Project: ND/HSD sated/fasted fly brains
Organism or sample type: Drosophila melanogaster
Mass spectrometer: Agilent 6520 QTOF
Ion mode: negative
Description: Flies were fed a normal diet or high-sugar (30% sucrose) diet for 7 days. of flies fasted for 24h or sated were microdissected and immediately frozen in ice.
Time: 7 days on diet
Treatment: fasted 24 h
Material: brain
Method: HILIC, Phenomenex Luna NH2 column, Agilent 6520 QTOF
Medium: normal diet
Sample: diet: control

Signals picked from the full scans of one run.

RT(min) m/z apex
33.37 274.881 9.7e2
33.37 294.890 7.2e2
33.39 312.904 1.2e3
33.39 380.908 7.9e2
33.39 256.237 6.9e2
33.39 430.831 6.8e2
33.39 364.890 6.8e2
33.39 536.806 6.6e2
33.40 233.042 9.1e2
33.40 209.066 6.6e2
33.44 270.881 1.6e3
33.55 171.137 9.4e2
33.57 723.986 7.8e2
33.59 358.880 8.9e2
33.59 500.839 7.7e2
33.60 691.977 8.9e2
33.60 186.975 8.0e2
33.64 288.911 1.4e3
33.64 254.908 9.1e2
33.64 354.857 6.7e2
33.65 208.072 1.3e3
33.65 311.909 8.3e2
33.65 294.893 6.8e2
33.67 285.050 1.1e3
33.70 115.075 8.1e2
33.72 285.097 1.5e3
33.72 171.139 1.3e3
33.72 318.888 1.2e3
33.74 192.905 9.9e2
33.74 150.936 8.6e2
33.74 330.921 7.0e2
33.80 176.927 6.7e2
33.87 199.170 8.5e2
33.92 247.051 1.2e3
33.92 440.872 1.1e3
33.92 364.890 6.6e2
33.94 209.068 8.0e2
33.94 500.838 6.8e2
33.95 121.030 1.1e3
33.95 235.181 9.9e2
33.95 579.814 7.8e2
33.95 205.160 7.7e2
33.97 208.069 1.6e3
33.97 233.045 1.4e3
33.97 249.026 1.1e3
33.97 177.041 1.1e3
33.97 150.934 9.4e2
33.97 212.915 8.1e2
33.97 374.854 7.4e2
33.97 94.981 6.6e2
33.99 312.906 1.4e3
33.99 115.076 1.1e3
33.99 293.889 1.0e3
33.99 141.016 1.0e3
33.99 412.826 1.0e3
34.00 285.099 1.8e3
34.00 283.264 1.7e3
34.00 176.931 8.0e2
34.00 330.916 7.1e2
34.02 193.056 1.3e3
34.02 257.925 1.0e3
34.02 138.938 9.3e2
34.02 536.804 8.0e2
34.02 311.905 7.8e2
34.04 247.047 1.3e3
34.04 983.996 1.2e3
34.04 193.054 1.1e3
34.05 710.973 8.2e2
34.07 723.981 1.1e3
34.07 356.994 1.1e3
34.07 535.806 9.7e2
34.07 294.891 7.2e2
34.09 137.935 7.3e2
34.09 129.092 6.8e2
34.12 358.878 1.0e3
34.12 259.921 9.1e2
34.14 723.479 1.1e3
34.14 253.022 7.9e2
34.15 380.902 8.7e2
34.15 227.201 8.3e2
34.15 314.901 8.2e2
34.15 457.831 8.1e2
34.17 176.045 2.2e3
34.17 171.138 1.7e3
34.17 192.903 1.5e3
34.17 254.906 8.5e2
34.17 536.811 7.3e2
34.19 116.963 2.2e3
34.19 233.924 2.0e3
34.19 214.912 1.3e3
34.19 152.931 8.5e2
34.19 969.002 7.9e2
34.19 176.981 7.4e2
34.19 173.076 7.1e2
34.19 330.985 6.6e2
34.20 352.857 1.5e3
34.20 274.880 1.2e3
34.20 578.815 1.1e3
34.22 208.069 2.0e3
34.22 285.043 1.2e3
34.22 134.973 1.0e3
34.22 287.912 7.4e2
34.24 194.939 2.1e3
34.24 234.922 1.6e3
34.24 440.873 1.2e3
34.24 293.893 9.9e2
34.24 358.883 8.7e2
34.24 1031.985 6.6e2
34.25 473.844 1.6e3
34.25 186.973 1.0e3
34.25 196.902 8.0e2
34.25 256.238 7.7e2
34.27 370.868 1.3e3
34.30 270.880 1.8e3
34.30 285.048 1.2e3
34.30 150.938 1.0e3
34.30 120.039 9.2e2
34.30 358.879 9.2e2
34.30 364.888 7.6e2
34.32 691.972 1.0e3
34.32 212.913 7.9e2
34.34 294.888 7.4e2
34.35 318.888 8.1e2
34.37 1015.984 1.3e3
34.39 435.082 1.2e3
34.47 129.092 7.2e2
34.50 356.993 9.3e2
34.52 473.846 1.3e3
34.52 233.048 1.3e3
34.52 283.267 1.2e3
34.52 212.913 8.1e2
34.54 253.021 7.6e2
34.55 214.915 1.0e3
34.55 330.915 7.1e2
34.57 257.924 1.1e3
34.57 578.814 7.8e2
34.67 114.927 8.4e2
34.69 208.071 1.6e3
34.74 364.887 7.2e2
34.74 457.832 6.6e2
34.75 254.905 7.9e2
34.77 535.806 7.2e2
34.77 150.938 6.8e2
34.79 235.182 8.3e2
34.79 253.019 8.3e2
34.79 227.202 7.7e2
34.80 310.900 1.5e3
34.80 578.814 7.8e2
34.84 249.032 1.1e3
34.87 196.904 6.6e2
34.89 435.088 6.8e2
34.90 285.046 1.0e3
34.90 293.890 8.6e2
34.90 134.972 7.4e2
34.92 177.041 1.2e3
34.92 370.868 9.6e2
34.92 380.905 8.5e2
34.92 457.829 7.0e2
34.94 150.935 9.2e2
34.94 958.970 8.7e2
34.99 310.902 1.5e3
34.99 247.052 1.4e3
34.99 194.903 7.1e2
35.02 958.964 7.1e2
35.02 364.888 6.6e2
35.04 435.082 1.3e3
35.05 417.076 7.6e2
35.05 176.980 7.0e2
35.07 1034.989 6.6e2
35.09 199.169 6.9e2
35.22 234.921 1.2e3
35.24 458.830 6.6e2
35.27 176.045 2.0e3
35.27 132.936 1.6e3
35.27 880.020 1.2e3
35.27 199.168 8.8e2
35.27 259.920 6.9e2
35.27 260.917 6.6e2
35.29 156.948 1.5e3
35.29 234.924 1.2e3
35.29 235.181 9.7e2
35.29 186.974 8.6e2
35.30 210.923 2.1e3
35.30 283.264 1.4e3
35.30 247.051 1.0e3
35.30 214.909 9.2e2
35.30 141.018 7.3e2
35.32 121.027 1.0e3
35.32 177.044 8.7e2
35.32 417.071 7.5e2
35.40 285.050 6.9e2
35.40 723.481 6.6e2
35.45 194.940 1.1e3
35.47 435.087 8.7e2
35.60 177.039 6.8e2
35.62 192.901 7.0e2
35.67 535.808 6.9e2
35.69 234.922 8.5e2
35.72 247.047 1.1e3
35.75 141.017 8.9e2
35.77 253.018 6.9e2
35.79 417.072 6.7e2
35.84 414.871 1.2e3
35.84 247.047 1.0e3
35.84 177.041 7.6e2
35.85 138.938 8.2e2
35.87 233.925 1.5e3
35.87 156.947 1.3e3
35.87 958.972 8.7e2
35.87 518.850 7.7e2
35.89 210.924 2.4e3
35.89 270.880 1.3e3
35.89 233.044 1.2e3
35.89 214.912 9.9e2
35.89 234.923 9.8e2
35.89 285.045 9.0e2
35.89 274.879 8.7e2
35.89 209.068 8.3e2
35.90 199.169 8.9e2
35.90 358.877 8.6e2
35.90 115.076 8.3e2
35.90 186.974 7.4e2
35.90 114.926 7.2e2
35.92 285.099 1.5e3
35.92 247.051 1.0e3
35.92 227.201 6.7e2
35.94 358.881 7.3e2
35.94 257.922 6.8e2
35.94 294.889 6.8e2
35.95 288.909 1.6e3
35.97 234.920 1.4e3
35.97 121.030 8.6e2
35.97 176.928 8.2e2
35.97 150.937 7.4e2
35.99 177.043 6.6e2
36.00 330.914 7.2e2
36.04 120.036 7.2e2
36.09 475.838 1.2e3
36.09 412.824 9.5e2
36.09 186.971 9.2e2
36.09 235.182 8.7e2
36.10 257.926 7.7e2
36.10 254.907 7.3e2
36.12 194.938 1.9e3
36.14 287.912 7.1e2
36.15 233.047 1.1e3
36.15 186.974 9.0e2
36.15 274.879 7.3e2
36.17 248.974 2.2e3
36.17 234.923 1.2e3
36.17 270.884 1.1e3
36.19 115.074 9.1e2
36.25 412.819 6.6e2
36.44 249.024 8.0e2
36.44 98.952 6.7e2
36.47 247.047 9.2e2
36.47 270.879 8.7e2
36.47 186.974 7.1e2
36.62 157.125 1.7e3
36.80 195.035 8.1e2
36.80 114.926 7.9e2
36.80 209.070 7.8e2
36.82 270.880 1.1e3
36.82 141.016 8.8e2
36.82 257.923 7.0e2
36.84 176.927 9.3e2
36.85 235.182 6.9e2
